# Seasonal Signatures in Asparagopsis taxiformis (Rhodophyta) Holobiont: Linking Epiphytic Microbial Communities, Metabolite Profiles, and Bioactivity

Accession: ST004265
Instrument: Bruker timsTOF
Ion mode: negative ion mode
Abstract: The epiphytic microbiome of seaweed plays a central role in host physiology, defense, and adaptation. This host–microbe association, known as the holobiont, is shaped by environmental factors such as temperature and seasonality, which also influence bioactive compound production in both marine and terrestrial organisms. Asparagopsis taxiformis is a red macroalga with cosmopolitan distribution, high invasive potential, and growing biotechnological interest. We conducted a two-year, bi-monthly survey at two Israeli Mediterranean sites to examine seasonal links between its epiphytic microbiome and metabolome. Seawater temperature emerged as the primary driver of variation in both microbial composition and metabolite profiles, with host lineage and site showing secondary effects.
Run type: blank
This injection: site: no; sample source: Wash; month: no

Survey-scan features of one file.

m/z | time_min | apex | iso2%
126.9051 | 10.46 | 5.1e4 | -
519.3910 | 10.46 | 2.5e4 | 14
718.3153 | 10.46 | 5.6e3 | -
686.3091 | 10.46 | 4.5e3 | -
182.9889 | 10.46 | 3.3e3 | -
551.3631 | 10.46 | 2.1e3 | -
740.6409 | 10.46 | 2.1e3 | -
535.3531 | 10.46 | 2.0e3 | -
785.6694 | 10.46 | 1.6e3 | -
509.3620 | 10.48 | 2.5e4 | 52
533.3521 | 10.48 | 8.4e3 | -
441.2630 | 10.48 | 3.6e3 | -
682.6322 | 10.48 | 2.0e3 | -
473.3855 | 10.50 | 3.5e4 | -
112.9857 | 10.50 | 1.3e4 | -
445.2399 | 10.50 | 1.1e4 | -
239.0780 | 10.50 | 9.9e3 | -
687.5786 | 10.50 | 7.0e3 | -
534.4089 | 10.50 | 5.8e3 | -
704.2992 | 10.50 | 1.8e3 | -
417.3404 | 10.50 | 1.6e3 | -
279.2334 | 10.52 | 1.3e4 | -
677.5499 | 10.52 | 8.2e3 | 51
391.3115 | 10.52 | 4.3e3 | -
450.2962 | 10.52 | 3.1e3 | -
451.2924 | 10.52 | 2.8e3 | -
221.0674 | 10.52 | 1.9e3 | -
283.2646 | 10.56 | 5.5e5 | 2
613.5596 | 10.56 | 1.0e4 | -
351.2909 | 10.56 | 4.8e3 | -
323.2571 | 10.56 | 4.5e3 | -
351.2526 | 10.56 | 4.2e3 | -
365.2661 | 10.56 | 3.6e3 | -
341.2232 | 10.56 | 3.3e3 | -
680.5501 | 10.56 | 1.9e3 | -
401.2340 | 10.58 | 2.1e3 | -
240.0792 | 10.58 | 1.8e3 | -
447.2371 | 10.58 | 1.8e3 | -
429.2157 | 10.59 | 2.0e3 | -
267.2334 | 10.61 | 9.6e3 | -
